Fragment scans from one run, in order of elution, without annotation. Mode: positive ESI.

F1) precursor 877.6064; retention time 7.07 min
mzs = [129.0746,137.0985,155.0660,170.1450,191.1166,318.2141,357.1768,413.2151,421.2147,431.1659,452.1904,458.2449,489.2755,493.3344,527.1004,563.3456,565.3353,595.3264,621.4939,666.4353,713.1047,857.5330,870.5679,873.5600,874.4910,874.5685,875.5388,875.5842];
intensities = [29.2,28.7,53.4,32.6,32.0,30.3,30.9,31.5,29.8,28.7,36.5,28.7,29.2,42.1,29.8,30.3,28.7,59.0,37.1,38.8,29.8,33.1,30.3,54.5,38.8,62.4,44.9,100.0];

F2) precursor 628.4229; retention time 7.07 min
mzs = [117.0874,121.1021,127.1097,147.8904,161.0989,186.1261,191.1001,211.0656,229.1600,235.1177,236.7335,239.1261,313.1982,325.2082,331.2056,333.1596,359.2204,441.3293,447.3046,459.3298,489.3098,545.3988,559.3511,605.8533,610.8857,625.4135,626.4000,626.4346];
intensities = [47.9,48.7,49.6,48.7,48.7,92.5,65.6,55.4,52.1,56.3,48.7,49.6,47.9,54.6,84.9,88.3,71.4,55.4,47.1,50.4,54.6,53.8,63.0,48.7,50.4,100.0,86.5,75.6];

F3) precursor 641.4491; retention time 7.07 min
mzs = [100.0773,141.0854,157.1531,167.0696,174.1342,184.7810,191.1743,313.1278,336.1559,345.2076,360.2237,372.1839,373.2387,378.2547,441.2559,453.3441,463.2819,472.3098,592.1818,597.3809,606.3931,606.8885,607.3982,610.8956,621.8757,638.4124,639.4243,639.9055];
intensities = [22.3,22.3,27.1,22.7,25.3,24.0,22.3,24.5,22.7,25.8,24.0,23.6,33.6,23.2,24.9,24.5,34.1,27.5,23.2,22.7,27.5,29.7,37.6,24.5,24.9,37.1,100.0,27.5];

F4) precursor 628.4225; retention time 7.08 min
mzs = [117.0888,123.0819,153.1061,242.1648,244.1629,255.2189,319.1706,330.9878,389.2161,448.2903,475.3270,485.3227,487.3303,505.3532,506.3507,507.3647,563.4176,565.3890,591.4495,597.3926,607.4236,609.8309,610.3798,621.4247,625.4011,625.4194,625.4329,625.4927];
intensities = [62.6,61.0,45.0,43.5,45.0,45.8,55.7,45.0,42.7,45.0,59.5,48.1,66.4,59.5,64.8,42.7,48.1,67.9,51.1,46.5,52.6,45.8,54.2,67.9,87.7,68.7,100.0,47.3];

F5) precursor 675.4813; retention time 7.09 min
mzs = [49.0239,106.0649,109.1010,120.0845,140.0575,159.1012,168.1123,175.1302,203.2200,249.1620,312.2734,333.2056,359.2148,376.2406,389.2587,401.2283,473.2785,485.2328,509.3481,519.3697,533.3510,545.3353,641.4233,641.9337,661.4628,672.4380,673.4313,673.4688];
intensities = [44.5,43.7,49.6,46.2,43.7,44.5,46.2,44.5,49.6,43.7,42.9,45.4,68.9,51.3,52.9,69.7,49.6,46.2,48.7,52.9,48.7,42.9,67.2,48.7,43.7,100.0,72.3,68.9];

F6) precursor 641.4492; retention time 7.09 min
mzs = [121.0961,167.0697,201.0966,215.1812,252.2098,265.1332,271.2000,275.2299,313.2819,317.1856,346.2167,347.2398,414.2687,529.3080,577.4617,587.8685,606.3981,606.8945,607.4013,610.6304,613.4494,622.8880,625.4136,637.6454,638.4060,639.4193,639.6204,639.9146];
intensities = [42.9,35.1,29.8,31.7,29.8,29.3,27.3,27.8,60.0,33.2,32.7,29.3,43.4,28.3,29.8,28.8,69.7,100.0,33.6,33.6,31.7,27.8,28.3,27.8,39.0,88.8,30.7,68.8];

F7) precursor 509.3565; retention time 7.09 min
mzs = [48.9404,105.0739,109.1010,119.0863,133.1022,165.2011,171.0801,181.1176,185.0758,197.0727,209.0788,211.1542,231.1463,249.2059,253.1012,264.8742,266.1542,332.1719,347.2201,369.3352,395.4479,410.2673,431.3312,438.4017,469.3412,493.4016,507.3348,507.3705];
intensities = [72.9,58.8,50.6,62.4,80.0,68.3,64.7,62.4,52.9,74.1,55.3,60.0,54.1,72.9,52.9,58.8,56.5,54.1,52.9,62.4,61.2,51.8,55.3,54.1,83.5,88.2,100.0,88.2];

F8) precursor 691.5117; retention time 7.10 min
mzs = [109.0657,144.0774,191.1359,219.0726,231.8846,235.1666,245.2319,263.1230,268.1271,277.2427,279.1266,317.2068,342.1437,377.2269,403.2487,409.3213,411.2749,436.2558,441.2487,449.3418,470.8503,505.3510,563.3514,571.4265,656.4625,687.4303,688.4295,689.4536];
intensities = [73.2,37.9,35.9,37.2,35.9,37.2,38.6,38.6,37.9,37.9,50.3,45.1,40.5,41.2,40.5,38.6,39.2,40.5,35.9,36.6,38.6,49.0,35.9,62.1,41.8,47.7,45.7,100.0];

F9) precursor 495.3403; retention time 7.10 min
mzs = [58.0172,95.0842,105.0686,119.0854,121.1059,127.1075,131.0913,133.1010,145.0968,147.1150,149.1326,159.1162,161.1328,163.0763,175.1487,189.1644,191.1441,191.1812,203.1824,210.0288,217.1934,231.2098,249.1786,379.3344,407.3362,409.0759,439.3572,493.3335];
intensities = [14.8,14.8,34.1,43.4,34.6,14.8,15.1,29.1,20.9,22.0,23.4,19.0,27.5,15.7,100.0,60.4,16.8,42.6,31.6,16.5,17.3,19.5,33.0,63.5,15.4,14.8,20.3,39.0];

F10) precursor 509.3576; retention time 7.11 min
mzs = [91.0650,120.1607,123.0752,128.9638,165.0809,166.0814,177.1068,191.1743,193.1259,197.0783,198.0878,199.0712,201.1726,211.0039,239.2306,253.1017,257.2560,258.2202,261.1042,272.1208,289.1352,290.8521,313.2719,340.2995,464.1682,467.3183,507.3416,507.3573];
intensities = [22.5,18.5,23.4,19.7,18.5,18.5,25.8,20.5,20.9,100.0,22.5,20.5,24.2,23.8,21.7,45.5,22.5,20.1,19.3,18.9,19.3,23.4,46.3,19.7,18.5,21.3,39.3,46.3];

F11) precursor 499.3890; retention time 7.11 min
mzs = [91.0555,95.0861,105.0692,107.0858,109.1004,119.0840,121.1006,133.1014,135.1142,145.0972,146.1062,149.1350,159.1168,161.1344,163.1477,173.1320,175.1484,177.1620,187.1473,189.1631,190.1652,191.1788,201.1654,203.1795,217.1945,379.3345,439.3569,497.3434];
intensities = [18.7,12.1,22.1,17.0,21.9,37.7,16.5,22.1,14.2,10.6,13.4,9.9,12.2,18.7,23.1,14.1,63.8,15.8,25.5,100.0,23.4,33.5,15.8,14.2,15.4,17.2,10.1,38.4];

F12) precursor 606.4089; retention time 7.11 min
mzs = [129.0565,149.1315,163.1118,191.1825,211.0979,253.1453,274.8867,299.1552,305.1878,307.1922,313.2795,363.2910,393.2953,395.3171,443.3393,451.2562,464.2882,491.3273,545.4160,585.3925,587.4776,588.4179,600.8171,603.4358,603.6769,604.3900,604.4383,604.5099];
intensities = [9.8,9.6,10.5,11.1,13.4,14.9,10.0,12.1,10.9,13.0,10.0,9.8,9.8,11.2,10.0,9.8,10.9,10.3,13.2,17.9,10.7,14.5,14.5,100.0,10.5,42.4,36.6,10.1];

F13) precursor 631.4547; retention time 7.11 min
mzs = [72.9270,77.9053,96.0873,150.0552,163.1626,190.1007,245.2006,298.1963,331.2104,349.1829,369.2318,375.1948,389.2548,427.3094,474.3301,489.3150,505.3324,513.3663,561.4269,562.3745,564.3758,589.3504,615.4548,622.4311,628.4099,628.8903,628.9245,629.4072];
intensities = [29.1,32.1,28.1,30.1,32.1,27.5,30.1,28.1,34.2,27.5,29.6,43.3,30.6,27.5,33.2,44.4,34.2,31.6,37.2,27.5,40.8,35.7,29.6,32.1,100.0,72.4,31.6,58.7];

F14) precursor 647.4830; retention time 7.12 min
mzs = [105.0693,107.0872,119.0884,125.0799,145.1055,156.0829,166.0866,191.1275,211.1441,220.0832,230.1163,239.1414,250.1233,281.1901,305.1815,309.1597,352.3039,373.4433,377.2309,408.2234,420.2319,461.3192,461.3705,578.4223,611.3969,621.4343,644.4316,645.4382];
intensities = [30.5,32.3,32.3,36.5,30.5,38.9,34.7,38.3,29.9,35.9,30.5,31.2,29.9,30.5,33.5,37.7,30.5,35.9,44.3,29.9,30.5,34.7,31.2,32.3,32.3,33.5,71.9,100.0];

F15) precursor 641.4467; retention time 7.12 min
mzs = [107.0892,197.0784,211.0937,271.2162,298.1345,316.1542,333.2163,345.2058,347.1458,365.7323,389.1928,410.3476,435.3147,451.3154,488.2573,579.3505,606.3910,606.8956,606.9022,607.3945,607.9125,615.4109,617.5884,625.4529,638.4293,639.3347,639.4466,639.9117];
intensities = [22.5,50.7,32.3,19.4,19.7,22.8,21.1,23.1,26.9,22.1,19.1,19.4,21.4,19.4,19.4,20.1,27.2,35.1,41.2,25.9,20.4,20.1,19.4,27.2,58.9,26.5,100.0,35.4];

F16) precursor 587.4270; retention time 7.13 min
mzs = [109.0614,109.0988,110.1043,143.0860,152.8919,156.0232,166.0865,171.0955,173.0938,174.0265,188.0934,200.1078,203.7900,216.1535,231.1279,231.1672,243.1278,245.0728,317.1718,488.8133,505.2743,510.0956,515.4678,572.4135,584.3832,584.8823,585.3793,585.8911];
intensities = [12.0,12.5,12.5,14.7,12.7,12.7,12.7,13.4,12.5,14.4,14.7,13.4,13.7,12.5,12.0,12.2,12.5,12.5,12.0,12.5,12.0,12.0,12.7,15.2,100.0,95.3,77.7,33.2];

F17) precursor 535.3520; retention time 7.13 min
mzs = [83.0604,109.1029,119.0851,121.0976,123.0773,129.1106,137.1310,145.1042,165.0915,170.0515,211.1511,212.0971,219.1253,234.0667,255.1773,268.9871,292.2135,345.2585,393.2212,401.2819,412.0006,441.9391,453.8238,475.3170,476.3158,523.1308,532.3549,533.3708];
intensities = [24.3,23.9,20.5,36.8,22.6,25.9,21.3,23.4,20.1,20.1,21.3,28.0,22.6,21.3,22.2,20.1,22.2,30.1,31.4,28.0,21.3,20.9,23.4,100.0,62.8,21.3,22.6,38.5];

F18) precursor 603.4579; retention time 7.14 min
mzs = [105.0697,126.0581,133.0998,149.0970,161.0988,164.1801,216.1447,217.1559,239.1110,246.1573,251.1557,261.1394,261.2261,270.2900,277.1397,306.1710,313.2718,317.1980,447.3167,535.3467,536.3358,536.3800,542.3178,545.3625,563.3336,599.3894,601.3591,601.4144];
intensities = [71.3,47.2,47.2,88.0,50.9,50.9,54.6,50.9,61.1,50.9,47.2,75.9,50.9,47.2,47.2,80.5,75.0,49.1,56.5,100.0,54.6,52.8,50.9,66.7,77.7,50.0,71.3,58.3];

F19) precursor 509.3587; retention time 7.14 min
mzs = [95.0841,105.0681,109.1002,121.0985,125.1354,133.0963,147.1197,157.0971,161.1357,163.1097,163.1472,179.1009,185.1328,187.1516,191.1806,197.0820,203.1441,209.1360,251.0801,313.2742,314.2773,335.3030,352.2663,371.1791,393.3205,467.4212,507.3257,507.3655];
intensities = [23.6,37.2,33.5,33.1,24.4,33.1,53.7,35.1,30.2,24.4,29.4,34.3,82.7,23.6,57.4,100.0,35.1,27.7,24.8,53.7,23.6,26.9,24.4,28.5,57.0,23.6,27.3,29.4];

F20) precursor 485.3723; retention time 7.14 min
mzs = [93.0675,95.0864,105.0725,107.0862,109.1053,119.0854,123.1171,131.0900,133.1033,147.1204,149.1310,157.0869,159.1172,161.1328,162.1292,173.1401,175.1418,189.1650,190.1651,191.1805,213.1120,217.1562,229.1549,235.1736,271.2370,313.2764,425.3459,469.3563];
intensities = [52.7,44.6,100.0,49.1,32.4,83.3,35.6,50.5,95.5,37.8,31.5,88.3,39.6,100.0,44.6,43.7,33.8,42.3,37.8,64.4,75.2,59.9,46.8,36.0,31.1,60.4,70.7,72.5];

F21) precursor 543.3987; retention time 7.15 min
mzs = [106.0689,114.9838,121.0605,128.0329,131.0886,165.0963,167.1057,173.8456,175.1512,189.1368,225.2195,231.1311,233.1246,264.0753,277.1829,287.1525,292.7238,352.8267,376.3851,418.3219,438.8554,453.5276,486.2494,505.7979,515.3102,540.3519,540.8580,541.3593];
intensities = [23.0,19.7,25.5,23.0,23.9,23.5,36.6,19.7,21.0,21.0,25.9,22.2,25.5,24.3,22.6,40.7,33.3,21.8,19.7,19.7,20.2,21.8,20.2,19.7,19.7,59.3,100.0,48.9];

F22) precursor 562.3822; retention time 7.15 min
mzs = [225.1061,359.2130,439.7474,548.0505,559.3592,559.4158,560.3428,560.4190];
intensities = [3.1,3.8,3.4,3.1,7.6,100.0,3.3,55.3];

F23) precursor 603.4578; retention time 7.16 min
mzs = [74.9396,84.9139,107.0831,122.0691,145.1001,161.1341,191.1028,221.1968,228.1366,247.1288,256.1409,274.1400,288.1453,292.1526,293.1152,331.2047,348.2267,359.3598,374.1700,415.3621,455.3462,466.8069,505.3612,515.6082,542.3448,600.4086,601.3702,601.4184];
intensities = [36.2,38.3,37.6,36.2,47.7,45.6,38.9,37.6,57.7,64.4,45.6,49.6,36.2,41.6,39.6,37.6,37.6,36.9,38.9,36.9,35.6,49.6,40.3,38.3,48.3,38.3,100.0,64.4];

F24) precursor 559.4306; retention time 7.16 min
mzs = [105.0718,123.1392,123.9435,142.0769,156.1525,159.1161,161.0207,172.1116,175.1039,225.1151,227.1875,232.0995,233.0609,258.1499,259.2598,261.1461,263.2358,278.1837,301.2103,302.2204,308.2206,313.3565,315.1367,323.1492,353.3162,363.1584,557.3756,557.3834];
intensities = [26.8,25.7,26.8,26.3,31.3,27.9,26.3,31.9,38.0,30.7,36.9,27.4,30.2,37.4,26.8,39.1,30.2,27.9,100.0,39.1,26.3,29.6,26.3,29.6,27.4,26.3,49.2,31.3];

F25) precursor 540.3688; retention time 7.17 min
mzs = [101.0545,107.0866,109.1238,125.0999,131.0909,150.9703,181.0854,191.0698,191.1056,203.1802,227.1815,247.0850,271.1769,272.2488,313.2711,314.2689,344.2471,347.2570,353.0994,411.4078,465.3069,477.3058,525.3837,537.3671,537.4142,538.3430,538.3808,538.7745];
intensities = [26.2,39.0,27.8,32.6,26.7,26.2,54.0,26.2,42.8,26.2,27.3,27.8,26.2,26.2,31.5,52.4,28.9,35.3,26.7,26.7,42.3,29.4,33.2,69.0,61.0,82.4,100.0,31.0];

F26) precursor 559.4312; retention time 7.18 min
mzs = [107.0811,111.0832,119.0841,131.0864,134.1044,139.1060,147.1176,153.0913,159.1162,207.1710,233.0853,236.1312,269.2289,275.7249,289.2335,301.1625,301.2129,302.2090,313.2690,314.2774,347.2580,365.2725,376.3274,533.6358,543.4608,556.3829,557.3374,557.3831];
intensities = [12.6,12.3,12.1,14.4,12.1,11.7,11.7,11.2,14.4,12.1,22.4,13.0,12.1,12.3,12.6,13.0,100.0,24.2,16.5,17.0,17.0,11.4,12.3,15.1,16.1,21.7,16.3,25.6];

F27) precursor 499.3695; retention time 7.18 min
mzs = [97.0391,117.0809,123.0743,125.0955,128.0644,129.0701,136.1174,152.9929,161.1318,163.1255,163.1728,217.8910,241.1786,275.1507,307.2231,309.2585,313.2827,321.3091,341.8863,356.2792,362.2005,363.2496,379.3317,383.2994,387.2457,392.3457,496.3704,497.3564];
intensities = [37.3,42.5,35.8,35.8,37.3,32.1,32.8,37.3,33.6,42.5,37.3,33.6,32.8,38.8,32.1,34.3,44.8,32.8,40.3,32.8,36.5,35.8,35.1,35.8,32.8,35.1,51.5,100.0];

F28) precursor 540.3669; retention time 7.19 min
mzs = [114.0008,118.0685,130.1568,139.1116,179.1080,181.1711,192.1738,197.1959,209.1228,213.0977,215.1462,227.1307,239.2277,243.1549,286.9854,299.2792,313.2697,419.4128,465.3107,472.3272,476.4246,497.3231,500.3254,519.3722,521.3769,521.4238,537.3702,538.3578];
intensities = [20.8,18.9,21.9,22.3,20.1,19.7,20.4,20.1,20.8,19.3,27.5,20.4,26.4,20.4,20.4,22.3,67.6,21.9,27.9,20.4,21.9,25.3,19.3,21.2,24.5,20.4,100.0,43.5];

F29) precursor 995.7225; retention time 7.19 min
mzs = [145.1015,271.0461,337.1650,343.2284,411.3112,481.3540,487.2675,505.3518,506.3531,507.3288,508.3392,509.3438,510.3498,511.3471,525.3203,535.3324,535.4031,566.2485,638.4591,653.4342,803.5361,991.6384,992.5553,992.6182,992.6517,993.5996,993.6576,993.7183];
intensities = [7.1,4.6,4.6,4.6,5.1,5.2,5.3,9.1,7.2,19.1,4.8,100.0,31.6,7.7,6.6,5.3,5.1,4.9,4.9,8.1,5.8,4.6,5.1,5.9,11.1,13.3,8.1,5.0];

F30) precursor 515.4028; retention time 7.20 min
mzs = [93.0801,95.0474,107.0873,109.1093,129.0656,149.1191,163.1449,165.1628,176.0262,187.1120,187.1512,201.1813,203.1492,207.0652,239.2388,249.1108,257.2485,261.1494,297.2564,299.3584,301.0570,325.2689,331.0457,341.1293,470.3371,495.3410,498.4058,513.3596];
intensities = [46.1,47.8,54.8,81.7,45.2,44.4,46.1,45.2,47.8,47.8,56.5,44.4,70.5,46.1,47.0,50.4,75.7,47.8,47.0,50.4,47.0,45.2,55.7,45.2,47.8,46.1,44.4,100.0];

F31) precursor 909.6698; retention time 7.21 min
mzs = [137.0971,161.1026,177.1286,180.0754,200.1278,229.1568,365.2577,373.1401,375.4150,405.3000,411.3040,441.3213,442.2297,481.3508,491.3575,495.3560,521.3470,540.2715,549.3583,569.3359,633.3870,797.5009,805.4942,809.7950,848.5326,905.6003,906.5960,907.5809];
intensities = [39.0,36.0,34.2,37.8,39.0,45.7,74.4,34.2,36.6,47.6,43.9,41.5,45.7,47.0,56.7,42.7,35.4,39.0,38.4,41.5,34.2,37.2,34.2,36.6,37.8,78.7,65.2,100.0];

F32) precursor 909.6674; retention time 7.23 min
mzs = [107.0873,141.0619,149.1434,165.0887,173.1149,201.1686,209.0875,289.2099,323.1836,360.1825,365.2692,376.2427,415.2246,424.1013,427.3962,431.2157,448.3221,465.3219,509.3570,521.3458,624.9149,729.4528,767.0548,905.6098,906.5198,906.5643,906.6526,907.5913];
intensities = [32.9,32.9,37.2,33.6,38.4,33.6,32.3,32.9,37.2,33.6,90.9,33.6,32.9,32.9,39.0,36.0,32.9,32.9,72.0,37.2,32.9,46.4,33.6,84.8,42.1,37.2,73.2,100.0];

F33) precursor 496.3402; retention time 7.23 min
mzs = [76.0229,109.1003,123.0793,125.0969,167.0363,167.1083,188.1646,201.1503,225.1095,243.1219,259.2312,267.1545,301.2711,313.2731,314.2873,355.2141,358.2301,394.3297,408.1837,427.3441,439.3384,457.0584,457.3256,473.4950,481.3571,493.3392,494.3473,494.3881];
intensities = [25.4,35.2,40.0,30.8,25.4,27.6,29.2,48.1,26.0,100.0,29.2,27.0,32.5,86.0,28.1,26.0,28.1,26.0,32.5,32.5,26.0,29.2,31.4,40.0,55.7,72.5,54.6,40.5];

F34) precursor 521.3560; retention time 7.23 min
mzs = [121.0693,131.0910,137.9989,148.1784,157.8695,183.1331,209.0778,210.0823,211.0951,239.2483,264.1402,265.1042,267.1201,297.2496,313.2752,314.2776,319.2524,333.2892,339.1049,417.3548,447.1894,483.3556,491.2926,503.3352,518.3442,518.3940,518.8450,519.3574];
intensities = [10.6,11.6,10.4,10.4,9.6,9.4,100.0,13.3,30.1,10.6,9.8,13.9,22.2,14.6,50.3,15.8,10.6,10.4,10.4,11.4,10.8,9.6,10.0,12.5,12.5,11.6,16.8,33.9];

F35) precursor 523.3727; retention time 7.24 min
mzs = [90.0017,95.0861,107.0872,110.9931,155.0215,175.1092,181.1042,191.1524,197.1373,209.0771,211.0934,212.0984,213.1006,219.2051,239.2830,240.2407,245.1301,257.2471,267.1228,268.1342,313.2729,314.2740,335.2510,357.2671,505.0738,520.4786,521.3474,521.4214];
intensities = [6.2,6.2,6.2,6.2,6.7,6.9,6.5,6.2,7.5,32.7,100.0,17.1,6.1,6.1,6.7,7.5,10.0,11.1,26.7,6.5,50.8,20.8,8.3,7.8,7.2,6.6,62.9,10.2];

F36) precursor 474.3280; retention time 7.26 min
mzs = [111.1188,117.0702,135.1196,159.1687,163.0357,180.0967,188.0936,191.0232,193.0846,211.1225,216.0894,233.1035,275.1705,277.2658,278.1872,293.2039,309.2201,314.3078,337.0864,351.2784,399.3487,411.2507,428.2928,433.2663,470.9539,471.3064,471.3601,472.3659];
intensities = [13.2,13.2,12.9,17.5,14.3,14.6,12.6,14.6,12.9,13.8,13.2,14.3,12.9,14.0,12.6,14.9,12.6,12.9,15.5,19.8,15.8,13.5,13.2,15.2,18.3,21.8,68.5,100.0];

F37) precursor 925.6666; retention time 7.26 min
mzs = [203.1407,211.0931,229.9250,247.9310,250.9110,299.9247,319.9343,321.9316,431.9475,433.9476,451.9548,453.9468,454.9466,521.3446,523.3621,524.3615,525.3640,545.3428,545.9508,565.9654,677.9738,678.9868,789.9916,790.9991,922.0110,923.0118,923.6283,924.0177];
intensities = [4.1,6.5,3.9,6.1,4.2,4.7,6.4,7.5,3.8,7.2,4.7,6.9,4.7,3.9,28.6,21.5,6.1,4.6,4.3,6.6,10.5,6.2,15.8,5.9,100.0,38.0,9.1,5.6];

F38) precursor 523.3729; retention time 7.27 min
mzs = [46.0692,74.9827,109.1072,133.1004,135.0839,138.1297,147.1176,162.1330,209.0796,210.0837,211.0943,212.0955,221.1296,239.2369,257.2448,257.2881,264.8904,265.1076,267.1234,313.2746,314.2835,334.1791,430.2085,437.4112,459.4335,482.3704,520.3742,521.3446];
intensities = [4.9,4.0,3.6,4.0,3.9,3.7,4.5,3.9,37.2,4.6,44.7,6.0,4.1,3.8,5.7,3.9,3.7,8.9,6.6,36.5,6.5,4.0,4.0,4.4,3.8,3.7,7.7,100.0];

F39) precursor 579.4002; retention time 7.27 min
mzs = [95.0822,113.0832,135.0549,135.0780,150.0579,161.0971,163.1079,168.1277,227.1217,227.1426,252.1276,261.1750,267.1216,268.1263,269.0885,323.1487,356.2416,379.2826,389.1891,406.7343,425.3265,495.3160,512.3218,523.3659,546.3342,563.3824,576.4380,577.4064];
intensities = [17.9,17.2,17.9,16.5,16.2,16.8,16.8,16.2,19.0,16.8,16.2,18.3,57.2,19.0,16.5,21.1,17.5,17.5,19.3,19.0,19.0,21.1,16.5,22.1,24.9,27.7,22.8,100.0];

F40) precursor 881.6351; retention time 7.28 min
mzs = [249.1295,258.1053,267.1149,277.8356,329.1812,338.2448,343.2407,345.1555,369.1900,381.2172,383.3146,445.2862,449.3248,453.3626,461.3782,521.3440,522.3403,523.3621,524.3643,525.3781,554.3770,607.3129,726.4856,877.5357,878.5605,878.5903,879.4947,879.5872];
intensities = [47.0,29.8,31.8,32.8,27.8,28.3,29.3,28.8,30.8,37.4,82.3,27.8,29.8,28.8,27.8,82.8,40.4,100.0,38.4,32.3,31.3,29.8,30.3,35.4,35.4,47.0,37.9,42.4];

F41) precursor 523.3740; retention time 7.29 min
mzs = [209.0773,211.0929,212.0965,267.1201,313.2734,314.2715,335.2577,520.3707,521.3444];
intensities = [18.4,33.5,4.1,15.0,14.7,5.0,3.7,3.7,100.0];

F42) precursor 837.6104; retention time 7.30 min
mzs = [95.0550,155.1080,301.0602,337.1848,341.2612,363.2418,391.2616,413.2971,415.2112,435.3091,443.3410,521.3394,522.3503,523.3553,524.3627,532.3500,596.0739,611.3673,662.9180,680.4615,700.2323,785.5096,812.2180,833.5219,833.5784,834.5352,835.5565,836.0439];
intensities = [26.2,40.7,24.3,31.8,31.3,25.7,24.8,39.2,26.2,38.8,26.6,88.3,24.8,34.1,34.1,26.6,26.2,24.8,29.4,24.3,30.8,24.3,29.4,63.6,31.8,38.3,100.0,27.1];

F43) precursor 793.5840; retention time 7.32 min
mzs = [99.0830,109.1050,171.1033,177.0802,184.0731,188.1016,249.1068,267.1526,277.1463,293.1252,321.0345,322.2328,331.1972,340.0792,391.2470,480.3254,493.3402,501.2665,523.3578,559.4023,570.0540,611.4866,678.4136,708.4598,735.4581,789.5040,790.5302,791.5347];
intensities = [34.8,37.8,32.9,32.3,31.1,39.0,31.1,33.5,35.4,31.7,37.2,32.9,31.7,32.3,39.6,31.7,32.3,43.3,40.3,35.4,32.9,31.7,32.9,32.9,35.4,73.8,56.1,100.0];

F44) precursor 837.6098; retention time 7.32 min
mzs = [74.0145,107.0521,121.0976,189.0492,217.0842,223.0832,226.9656,241.1906,333.1979,335.1962,337.2357,378.2737,385.2598,523.3569,539.3235,545.3334,576.5056,581.4246,616.4074,720.4641,753.2208,833.5650,833.6382,834.5553,835.5194,835.5795,835.6752,835.7198];
intensities = [56.9,55.0,69.7,51.4,48.6,45.8,48.6,46.8,75.2,45.8,45.8,50.5,48.6,56.0,81.6,63.3,48.6,65.1,53.2,53.2,47.7,84.4,60.5,66.0,100.0,99.0,65.1,47.7];

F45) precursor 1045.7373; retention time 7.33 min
mzs = [142.9409,147.1150,169.1036,233.0766,281.1866,325.1882,358.2220,373.2332,374.2373,495.3692,521.3356,523.3609,524.3694,545.3425,546.3431,547.3571,549.3735,551.3964,553.3868,577.3658,606.4066,609.3992,697.4336,701.4427,1040.7404,1041.6836,1043.6576,1044.1879];
intensities = [10.1,10.5,9.9,27.8,9.9,11.7,9.9,10.1,12.5,11.2,16.5,52.3,14.2,100.0,42.4,37.1,80.5,13.4,11.0,10.5,11.5,12.5,12.2,10.6,12.2,10.1,14.2,20.2];

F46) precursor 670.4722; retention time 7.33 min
mzs = [49.0448,153.1231,157.0956,163.1127,166.0967,167.0746,173.0990,189.1148,206.1405,211.0904,226.9536,270.1919,311.2898,313.2705,367.7123,411.1897,447.2979,500.3603,532.3634,544.3506,561.3389,653.4485,667.3825,667.4730,667.7565,668.4113,668.4326,668.4683];
intensities = [38.9,32.9,32.4,33.5,32.4,38.3,31.1,35.3,33.5,32.9,30.5,37.1,42.5,31.1,35.9,64.7,31.7,32.9,30.5,58.7,32.9,32.9,44.3,83.8,30.5,67.7,50.3,100.0];

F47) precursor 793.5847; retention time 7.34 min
mzs = [107.0830,135.1171,179.1477,184.0745,206.1445,277.2092,279.0664,280.1738,293.1729,294.1100,321.2484,330.7595,383.3301,479.2321,523.3036,562.3599,611.4581,655.4583,705.4583,741.5323,747.8540,764.2418,773.5093,776.4894,789.4751,790.4494,790.5166,791.5254];
intensities = [32.1,33.2,30.6,72.6,30.1,30.6,34.2,36.8,27.5,27.5,28.5,27.5,30.6,30.1,38.9,30.6,36.8,29.5,31.6,27.5,29.0,30.1,30.6,28.5,28.0,27.5,38.4,100.0];

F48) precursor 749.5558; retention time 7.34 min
mzs = [95.0821,112.0303,134.0881,167.0720,175.0695,184.0718,184.1299,233.0850,266.1474,271.1367,276.2297,289.1089,379.2800,489.3170,505.3343,530.4335,546.3500,564.3565,565.3632,684.4873,689.4858,716.5707,745.5041,746.4794,746.5248,746.6872,747.5032,747.5626];
intensities = [37.5,38.7,38.7,37.5,35.6,45.0,34.4,36.9,50.0,38.1,40.0,49.4,36.9,34.4,35.0,37.5,49.4,35.6,34.4,40.6,36.9,35.6,38.7,46.9,76.8,35.0,100.0,44.4];

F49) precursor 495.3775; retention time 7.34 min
mzs = [90.9758,95.0841,97.0644,105.0717,109.1050,121.1217,138.0571,145.1055,172.1219,173.1514,189.1668,207.0620,214.7495,239.1242,240.2404,267.1540,288.0506,290.2147,293.3023,313.2718,314.2735,325.2958,425.3465,464.3479,479.3627,492.3794,493.0344,493.3371];
intensities = [50.0,48.9,61.4,57.3,54.2,50.0,61.4,50.0,45.8,48.9,57.3,58.3,50.0,65.6,48.9,46.9,44.8,47.9,47.9,100.0,76.0,50.0,45.8,45.8,74.0,53.1,55.2,100.0];

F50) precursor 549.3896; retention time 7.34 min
mzs = [93.0838,95.0851,133.0998,149.0970,159.1170,161.0938,182.1897,184.1731,190.0869,211.1011,213.0974,271.2488,279.1993,291.1505,300.1567,307.1077,315.1965,339.2848,353.2635,407.2715,433.2491,442.5246,465.3168,479.3365,493.3435,546.6700,547.3619,547.4485];
intensities = [20.9,19.5,20.0,20.9,22.7,25.0,22.7,22.7,23.6,43.6,23.6,21.4,23.6,23.6,23.6,20.9,20.9,29.5,25.9,21.8,20.9,20.9,24.5,20.5,25.9,27.7,100.0,29.1];

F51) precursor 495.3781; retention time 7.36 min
mzs = [95.0861,110.0606,131.0840,137.0624,149.0996,154.1239,155.0858,165.0886,175.9575,177.1677,183.0953,183.1168,195.0986,196.2057,199.0993,239.1342,265.1395,293.2037,307.2263,313.1910,361.3114,394.4122,441.0912,450.8888,469.1126,482.7432,493.3036,493.3305];
intensities = [60.0,80.0,56.3,52.5,61.3,63.8,63.8,62.5,75.0,51.2,97.5,53.8,56.3,58.7,53.8,92.5,53.8,51.2,70.0,51.2,52.5,52.5,57.5,65.0,60.0,53.8,56.3,100.0];

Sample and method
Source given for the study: LapTop
MS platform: maXis
Study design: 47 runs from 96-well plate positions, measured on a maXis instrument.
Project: LapTop v2
Accession: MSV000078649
